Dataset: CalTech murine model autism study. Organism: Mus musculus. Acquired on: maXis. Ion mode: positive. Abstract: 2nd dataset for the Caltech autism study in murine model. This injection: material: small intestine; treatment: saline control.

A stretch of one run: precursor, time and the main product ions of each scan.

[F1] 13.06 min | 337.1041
80.9477 / 4
103.1215 / 6
137.0565 / 3
153.0985 / 12
184.8852 / 4
194.0833 / 8
233.2229 / 5
253.1352 / 5
278.9788 / 3
281.8236 / 4
284.0432 / 3
294.1654 / 4
303.3075 / 4
326.2451 / 6
335.1507 / 10
337.1040 / 100

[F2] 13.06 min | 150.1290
91.0576 / 6
92.0563 / 7
110.0833 / 20
150.1266 / 100

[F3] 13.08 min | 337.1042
97.1026 / 11
125.1313 / 14
139.1466 / 13
179.1048 / 9
181.0307 / 9
181.0519 / 11
196.1240 / 13
217.1188 / 10
233.1160 / 8
245.1025 / 9
278.0192 / 11
286.8943 / 11
294.0679 / 9
298.3091 / 13
309.2912 / 9
319.2278 / 8
324.7430 / 15
334.7416 / 11
335.2031 / 11
335.2475 / 10
337.1049 / 100

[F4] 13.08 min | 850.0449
87.0463 / 9
131.1100 / 4
176.9964 / 5
195.1526 / 4
203.1302 / 4
226.0252 / 4
233.1788 / 4
244.8659 / 4
245.9349 / 4
246.9210 / 3
248.9203 / 4
261.1770 / 4
295.9754 / 6
335.2312 / 4
385.2897 / 3
475.2816 / 4
477.1859 / 4
502.3237 / 5
599.4860 / 3
627.4450 / 4
648.5271 / 6
661.4705 / 3
675.9810 / 15
693.9744 / 4
747.1099 / 6
780.3831 / 4
782.5701 / 4
786.9653 / 4
793.4685 / 4
794.4601 / 5
805.5576 / 5
807.9990 / 100
809.0159 / 11
810.0122 / 5
846.5880 / 8
850.0469 / 47

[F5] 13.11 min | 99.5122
88.0058 / 46
97.0082 / 50
98.0047 / 100

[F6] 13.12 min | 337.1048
81.0699 / 8
113.0586 / 7
147.0170 / 6
165.1625 / 5
166.0697 / 6
233.9585 / 6
254.9731 / 6
268.0962 / 5
277.0454 / 5
277.2196 / 3
291.2090 / 5
300.2415 / 8
334.8843 / 4
335.1494 / 6
335.1774 / 5
335.2237 / 12
337.1040 / 100

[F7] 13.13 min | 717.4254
75.0555 / 5
81.0300 / 4
87.0429 / 26
97.0657 / 5
125.0030 / 7
184.0312 / 6
184.0738 / 30
193.1549 / 4
203.1255 / 4
228.9990 / 5
247.8368 / 9
252.0566 / 6
256.1905 / 7
264.1799 / 5
296.1785 / 7
305.0233 / 6
385.1919 / 5
388.0164 / 4
390.2515 / 4
411.8862 / 4
441.2097 / 10
465.3449 / 5
497.2784 / 100
497.5452 / 5
498.2361 / 8
498.2812 / 33
499.2877 / 6
575.5407 / 5
576.4963 / 9
578.5182 / 9
579.5311 / 5
605.5594 / 5
643.4094 / 4
676.4406 / 4
714.2461 / 5
717.4230 / 93

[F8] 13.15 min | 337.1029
125.0760 / 9
150.9850 / 10
151.0970 / 6
154.1374 / 8
161.0831 / 7
165.1292 / 5
179.0794 / 9
191.0364 / 6
196.1577 / 8
236.1647 / 5
256.9200 / 10
289.1442 / 9
291.2137 / 8
296.0379 / 8
296.3374 / 4
303.3067 / 4
303.8076 / 5
321.1118 / 7
321.2191 / 6
333.7379 / 10
335.2137 / 6
335.2816 / 7
337.1030 / 100

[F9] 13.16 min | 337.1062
85.1017 / 6
89.0594 / 10
110.0335 / 7
135.0903 / 8
174.9988 / 10
247.9733 / 6
259.1707 / 7
270.9743 / 9
277.1703 / 6
278.0967 / 7
292.1983 / 7
297.2315 / 6
306.0763 / 8
315.0634 / 12
317.1979 / 6
324.2475 / 8
335.1191 / 7
335.2210 / 21
337.1025 / 100

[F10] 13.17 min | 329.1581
100.0715 / 14
124.1206 / 16
154.0111 / 12
190.8902 / 9
197.0512 / 13
212.8818 / 10
217.8822 / 9
222.8562 / 10
223.1580 / 16
227.8794 / 10
230.8959 / 9
232.1717 / 11
235.8914 / 13
240.2701 / 11
240.8886 / 13
245.8767 / 15
253.8790 / 12
253.9093 / 21
255.9048 / 9
265.8798 / 12
281.9080 / 15
284.1527 / 10
285.9103 / 19
286.1093 / 10
286.3099 / 10
286.8974 / 7
288.8527 / 14
296.6802 / 8
304.9184 / 19
305.7999 / 9
306.9090 / 17
313.1611 / 12
327.2151 / 10
327.2489 / 22
327.2777 / 11
329.1604 / 100

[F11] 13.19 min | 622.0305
117.9587 / 4
175.1311 / 4
175.8647 / 4
200.7655 / 6
210.9124 / 4
243.9406 / 7
247.8302 / 5
264.1839 / 4
272.0814 / 4
287.9423 / 6
289.9397 / 5
291.9328 / 4
298.0502 / 5
299.0562 / 4
311.9466 / 5
313.2749 / 4
334.9521 / 4
351.9704 / 4
359.1519 / 5
409.2604 / 4
415.9718 / 4
476.9922 / 4
538.9555 / 4
540.0034 / 5
557.9674 / 4
558.0154 / 7
573.3525 / 11
574.3611 / 5
575.5430 / 6
618.8646 / 4
618.9189 / 5
619.3644 / 44
619.4209 / 8
620.3682 / 17
620.5206 / 5
622.0308 / 100

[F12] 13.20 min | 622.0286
75.0384 / 3
79.0972 / 5
82.0352 / 3
158.9830 / 3
164.9105 / 4
166.0034 / 3
173.9753 / 3
184.0761 / 3
186.9625 / 3
227.9998 / 3
243.9365 / 3
248.9795 / 3
257.9669 / 3
267.8454 / 2
284.9392 / 3
287.9398 / 3
331.6762 / 3
333.9462 / 4
393.1880 / 3
411.9651 / 4
414.9622 / 3
455.9891 / 5
476.0104 / 4
477.9912 / 3
507.0126 / 3
524.3160 / 3
540.0007 / 10
558.0187 / 4
558.0738 / 3
573.3654 / 4
618.4172 / 3
619.3666 / 40
619.4395 / 3
619.5219 / 6
620.3616 / 13
622.0277 / 100

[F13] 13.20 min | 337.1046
115.9659 / 8
126.1292 / 7
136.1252 / 8
140.9847 / 8
151.1438 / 15
163.0401 / 10
190.8861 / 8
231.8731 / 9
233.1194 / 11
248.9859 / 8
295.1330 / 9
319.2502 / 6
321.3164 / 5
330.9622 / 8
335.1874 / 11
335.2209 / 13
337.1067 / 100

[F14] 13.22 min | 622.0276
115.9638 / 3
159.1515 / 4
186.1207 / 6
226.9725 / 3
229.8945 / 3
245.9413 / 3
267.1805 / 6
272.1808 / 5
288.8380 / 4
291.9360 / 4
309.9582 / 4
311.9508 / 5
313.1987 / 4
329.9646 / 4
331.9562 / 3
353.9545 / 4
365.2380 / 4
389.2529 / 5
393.9718 / 5
435.9758 / 4
477.9867 / 3
507.3355 / 4
515.3164 / 3
540.0034 / 9
573.3220 / 5
573.3655 / 4
601.0179 / 4
618.3989 / 6
618.4335 / 4
619.0784 / 4
619.3616 / 53
619.4438 / 7
619.5300 / 5
620.3699 / 9
620.4510 / 5
622.0284 / 100

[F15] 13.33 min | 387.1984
115.9700 / 3
120.0912 / 5
132.1019 / 3
168.0385 / 5
180.8802 / 6
216.9429 / 3
256.9732 / 3
259.1681 / 5
273.1770 / 4
283.1507 / 4
283.9570 / 5
339.3465 / 3
341.1225 / 3
341.2040 / 7
342.7779 / 3
348.9878 / 5
356.4174 / 5
357.6977 / 3
368.2651 / 3
377.8230 / 3
384.7439 / 4
385.2183 / 6
385.2664 / 26
385.2966 / 16
387.1978 / 100

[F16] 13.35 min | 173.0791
81.0327 / 10
90.9753 / 6
128.1039 / 7
133.9286 / 24
151.9409 / 9
173.0811 / 100

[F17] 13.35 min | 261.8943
80.9461 / 35
90.9753 / 22
162.1076 / 34
164.0555 / 22
212.8761 / 33
218.1510 / 20
220.8477 / 21
221.1594 / 25
230.8572 / 20
233.9014 / 25
237.9061 / 38
238.0028 / 16
243.8934 / 19
251.9033 / 12
258.8865 / 17
260.1152 / 36
260.2065 / 22
261.8905 / 100

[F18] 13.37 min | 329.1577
90.9750 / 4
103.0141 / 4
116.0724 / 5
117.9619 / 4
127.9727 / 4
128.1099 / 8
135.9691 / 9
162.9048 / 7
192.8737 / 4
194.8670 / 4
214.8743 / 5
222.8666 / 11
225.0909 / 5
230.8944 / 4
242.2758 / 6
252.9149 / 5
262.8954 / 6
263.8905 / 21
265.8673 / 5
265.8940 / 6
266.8883 / 6
269.1915 / 10
281.9006 / 11
282.8992 / 4
283.9012 / 9
284.1563 / 5
284.7835 / 5
284.8993 / 5
286.3025 / 4
286.8981 / 6
289.2143 / 4
305.2986 / 4
306.9828 / 6
317.8813 / 8
327.2732 / 6
329.1560 / 100

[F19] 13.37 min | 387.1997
97.1020 / 7
135.0808 / 6
157.0162 / 3
158.9650 / 5
162.9982 / 6
196.1140 / 4
216.9126 / 4
219.0237 / 3
220.8640 / 5
269.1677 / 3
277.0111 / 5
283.1629 / 9
284.8096 / 5
339.3481 / 7
339.7947 / 3
341.1953 / 4
342.1989 / 7
349.2596 / 5
351.1168 / 3
362.3011 / 4
385.0310 / 6
385.1925 / 12
385.2538 / 42
387.1963 / 100

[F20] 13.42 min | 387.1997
112.0837 / 10
144.0736 / 10
153.9785 / 5
167.0339 / 8
184.8951 / 5
220.8680 / 6
241.1047 / 10
246.1131 / 6
265.1432 / 5
269.1804 / 9
290.9083 / 6
319.0039 / 3
340.7848 / 8
341.1952 / 43
342.7760 / 5
361.8226 / 3
371.1763 / 6
380.9648 / 3
384.2434 / 4
385.1914 / 8
385.2551 / 50
385.3023 / 18
387.1978 / 100

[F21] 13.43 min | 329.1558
80.9460 / 7
116.9728 / 6
117.9581 / 5
135.9736 / 8
149.0550 / 6
190.9087 / 6
194.8689 / 5
207.1274 / 7
212.8748 / 6
221.9005 / 5
230.8955 / 6
234.9008 / 17
235.9021 / 5
239.8768 / 5
245.8843 / 11
248.8770 / 5
253.9064 / 7
254.9323 / 6
258.8904 / 8
261.8970 / 5
262.9074 / 4
263.8896 / 10
263.9511 / 6
264.8943 / 14
265.8876 / 11
281.9092 / 16
282.9021 / 4
283.1534 / 18
283.8954 / 10
284.8175 / 4
285.1950 / 6
286.9135 / 7
305.9164 / 6
326.9960 / 7
327.2029 / 8
329.1586 / 100

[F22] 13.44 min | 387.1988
80.9503 / 12
101.0697 / 5
132.0897 / 6
136.0465 / 5
140.1519 / 7
190.8856 / 5
207.0313 / 4
216.9237 / 7
217.9865 / 3
253.2522 / 5
283.1364 / 8
339.3509 / 7
341.1950 / 22
342.7787 / 10
352.8292 / 6
355.2813 / 5
361.8359 / 5
368.2465 / 5
384.0808 / 5
385.0392 / 5
385.2606 / 73
387.2015 / 100

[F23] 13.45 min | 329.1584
80.9472 / 8
90.9746 / 13
113.0583 / 6
132.9839 / 5
133.9766 / 8
149.0592 / 9
185.0609 / 7
191.0289 / 8
211.8920 / 5
212.8791 / 12
213.8720 / 5
230.8869 / 11
232.8865 / 7
235.8510 / 5
235.8970 / 6
239.9100 / 5
245.8759 / 9
247.0824 / 7
251.9034 / 8
252.9110 / 7
258.8808 / 16
261.9009 / 7
262.8903 / 15
263.8957 / 34
264.8860 / 7
265.8922 / 5
280.9096 / 10
283.1456 / 8
286.3055 / 5
286.9177 / 8
287.2994 / 6
288.1880 / 6
289.8258 / 5
327.1820 / 7
327.2946 / 8
329.1572 / 100

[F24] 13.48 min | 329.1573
90.9781 / 11
117.9583 / 9
119.9645 / 7
120.9709 / 7
132.9874 / 7
135.0051 / 10
159.0314 / 10
202.9051 / 16
211.8957 / 10
215.8670 / 8
216.8842 / 8
217.8834 / 8
222.8683 / 8
223.1206 / 10
230.8869 / 9
245.8666 / 7
246.1529 / 9
253.0885 / 8
256.8834 / 9
258.8923 / 20
259.8887 / 9
263.8894 / 55
264.8932 / 15
267.0806 / 11
282.8988 / 9
283.1473 / 9
284.8155 / 8
286.9150 / 7
288.9001 / 17
304.9173 / 16
327.0454 / 7
327.1490 / 22
327.2048 / 8
327.2439 / 19
327.3895 / 9
329.1569 / 100

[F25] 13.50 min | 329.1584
80.9497 / 7
108.9866 / 7
137.9641 / 7
147.9940 / 6
158.9621 / 6
178.1304 / 8
217.8846 / 5
235.8949 / 19
236.9067 / 5
257.1169 / 7
259.8882 / 6
263.0706 / 3
263.8888 / 10
264.9852 / 4
265.8926 / 9
280.9076 / 18
281.8701 / 6
281.9021 / 20
282.8279 / 6
282.8963 / 10
283.1215 / 4
283.1478 / 8
284.1653 / 6
286.8333 / 4
286.9051 / 4
288.9175 / 5
304.9125 / 5
326.1667 / 5
326.8962 / 4
327.1681 / 5
327.2442 / 8
329.1558 / 100

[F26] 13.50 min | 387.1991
173.0749 / 3
176.9919 / 5
190.9043 / 7
195.0838 / 6
196.1121 / 5
217.9216 / 5
220.8463 / 4
244.0211 / 8
250.9438 / 5
283.1558 / 5
295.1936 / 4
313.1407 / 5
325.0982 / 6
327.2384 / 9
330.1599 / 4
331.0977 / 5
340.0054 / 6
341.1984 / 11
341.7579 / 3
343.2856 / 4
346.9534 / 7
346.9919 / 5
362.9837 / 8
385.1444 / 7
385.1806 / 3
385.2566 / 37
385.2946 / 8
385.3666 / 4
387.2012 / 100

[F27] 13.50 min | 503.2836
80.9464 / 7
133.1028 / 6
137.1293 / 4
140.0299 / 7
219.0748 / 6
282.9230 / 4
286.8180 / 4
298.9632 / 6
300.8044 / 4
303.1820 / 4
333.1975 / 6
357.2073 / 3
361.2534 / 4
399.2400 / 4
406.4390 / 4
421.2814 / 8
457.2727 / 21
458.2824 / 5
459.0447 / 4
459.2905 / 5
462.2985 / 3
462.9895 / 5
465.0153 / 5
477.0388 / 3
478.5270 / 3
486.3589 / 9
499.5026 / 4
500.4426 / 3
501.3103 / 12
501.3864 / 4
503.2816 / 100

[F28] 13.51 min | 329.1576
87.0354 / 7
90.9780 / 6
141.0668 / 8
158.9625 / 7
160.0023 / 7
160.9831 / 5
162.9035 / 6
178.2186 / 7
190.9082 / 6
193.9859 / 6
194.8791 / 5
222.8650 / 5
230.8893 / 14
238.8937 / 10
241.1927 / 5
244.8919 / 7
248.9027 / 4
253.9017 / 4
256.8960 / 7
261.8944 / 5
263.8877 / 16
271.2846 / 5
280.9051 / 7
281.9026 / 26
282.9002 / 8
283.1522 / 9
284.8142 / 19
285.9119 / 5
286.3058 / 7
286.9012 / 7
290.1537 / 7
303.9307 / 5
305.9137 / 6
327.1740 / 8
327.2393 / 5
329.1571 / 100

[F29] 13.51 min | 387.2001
80.9496 / 8
86.0945 / 6
115.9651 / 7
127.1101 / 6
173.0067 / 5
183.0473 / 5
184.8932 / 4
201.0851 / 8
238.8833 / 5
248.1892 / 3
265.2529 / 7
295.1800 / 3
296.1264 / 6
297.2505 / 8
319.2303 / 6
341.1979 / 20
363.0684 / 6
383.0105 / 3
384.9704 / 5
385.1939 / 6
385.2638 / 26
385.2848 / 28
387.1976 / 100

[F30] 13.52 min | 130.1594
111.0188 / 12
119.9740 / 7
130.1595 / 100

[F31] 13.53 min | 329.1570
80.9467 / 7
98.9849 / 6
108.9885 / 6
117.9549 / 6
120.9656 / 5
123.0809 / 5
139.1045 / 6
158.9683 / 9
166.9724 / 5
187.0849 / 6
190.8970 / 6
212.8785 / 6
219.8837 / 6
222.8629 / 5
226.8604 / 6
232.8761 / 6
236.8951 / 6
237.2543 / 11
245.8751 / 7
255.9089 / 13
257.8882 / 7
258.8810 / 5
262.8876 / 6
263.8910 / 17
264.9922 / 8
265.8869 / 17
281.8967 / 32
283.1532 / 8
287.1255 / 7
288.1242 / 5
289.1931 / 10
303.9232 / 6
327.1555 / 6
327.2193 / 9
327.2511 / 5
329.1530 / 100

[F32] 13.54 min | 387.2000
80.9460 / 4
133.9798 / 5
135.0040 / 7
139.1073 / 3
185.8856 / 5
198.8629 / 4
218.9256 / 6
244.9914 / 4
262.9238 / 4
269.0007 / 7
269.8670 / 6
284.1519 / 4
309.3035 / 4
320.0937 / 5
329.2150 / 3
335.2394 / 6
337.3148 / 4
339.3494 / 6
341.1971 / 10
342.1554 / 4
342.2078 / 5
342.2987 / 7
342.7060 / 3
344.9148 / 4
362.8118 / 3
372.1746 / 5
384.2829 / 5
385.1565 / 7
385.2552 / 49
385.2892 / 43
387.1979 / 100

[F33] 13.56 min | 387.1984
82.9447 / 5
95.0832 / 6
107.9686 / 5
120.0854 / 5
144.9795 / 4
148.9704 / 4
150.9901 / 6
151.0765 / 3
229.0851 / 5
240.2412 / 5
260.9295 / 3
267.2560 / 5
303.0832 / 3
329.1664 / 4
338.3326 / 5
341.1954 / 9
342.1684 / 5
342.7750 / 3
349.2647 / 3
385.2552 / 49
385.2892 / 19
385.3336 / 6
387.2001 / 100

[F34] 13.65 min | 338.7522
85.1017 / 15
86.0588 / 14
100.0607 / 9
118.9665 / 10
126.9679 / 10
135.9721 / 12
140.9879 / 8
152.0017 / 12
157.0026 / 10
158.9639 / 12
169.0348 / 10
188.0235 / 7
196.0265 / 7
200.9927 / 7
213.0553 / 11
222.8626 / 10
223.0659 / 12
224.0072 / 9
230.0629 / 7
244.0655 / 7
269.1263 / 9
272.1168 / 11
288.7163 / 10
299.1068 / 6
306.7270 / 11
307.2229 / 9
307.7252 / 9
316.2223 / 12
317.7372 / 9
318.8050 / 10
327.7513 / 9
336.2440 / 17
337.1046 / 100

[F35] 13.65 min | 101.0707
99.5095 / 8
101.0704 / 100

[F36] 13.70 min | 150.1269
82.9445 / 13
91.0549 / 10
135.1028 / 6
150.1279 / 100

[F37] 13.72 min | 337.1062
80.9484 / 7
134.9817 / 8
135.9722 / 8
156.1426 / 8
189.0069 / 7
190.0132 / 4
214.0365 / 6
225.0393 / 7
253.2326 / 5
256.2614 / 8
268.8437 / 7
269.1917 / 10
270.2556 / 8
270.9637 / 8
279.1651 / 4
295.1399 / 8
297.3318 / 11
298.8665 / 4
309.2498 / 6
314.0277 / 5
319.2271 / 6
335.0929 / 7
335.1254 / 10
335.2167 / 7
335.2498 / 8
337.1065 / 100

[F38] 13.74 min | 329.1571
80.9489 / 11
87.0410 / 9
140.0091 / 6
153.0734 / 12
190.9051 / 9
194.8689 / 11
212.8786 / 11
221.8757 / 7
235.9002 / 28
245.8938 / 13
253.8966 / 10
258.8817 / 12
262.8987 / 6
263.8898 / 6
267.8843 / 8
279.8795 / 5
281.8746 / 13
281.9022 / 40
282.9052 / 6
283.1432 / 8
287.0097 / 14
289.0154 / 6
305.0109 / 10
327.2235 / 14
327.3643 / 8
329.1538 / 100

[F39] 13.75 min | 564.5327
250.2516 / 8
262.2528 / 64
263.2573 / 12
264.2664 / 12
265.2728 / 3
280.2602 / 8
282.2788 / 11
299.3045 / 3
310.3110 / 12
327.3330 / 5
516.5153 / 2
528.5110 / 8
546.4725 / 7
546.5243 / 100
547.5248 / 24
548.5333 / 5
561.3224 / 31
561.3891 / 5
561.5167 / 5
562.3259 / 12
562.5237 / 4

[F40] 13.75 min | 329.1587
90.9604 / 7
116.9759 / 10
117.9582 / 10
118.9667 / 8
159.9657 / 8
168.0078 / 8
171.0181 / 8
213.8761 / 7
222.8673 / 11
223.8624 / 7
224.8941 / 7
232.8594 / 7
233.9017 / 8
237.8898 / 6
240.8588 / 10
253.9070 / 20
255.1610 / 9
256.0811 / 8
257.0596 / 11
264.8857 / 13
271.9005 / 7
271.9811 / 8
281.0502 / 7
281.9064 / 18
282.9010 / 11
283.1435 / 10
284.1250 / 6
284.8156 / 10
286.9024 / 11
287.8831 / 9
289.0845 / 11
291.1753 / 6
327.1927 / 8
327.2177 / 6
327.2436 / 15
329.1593 / 100
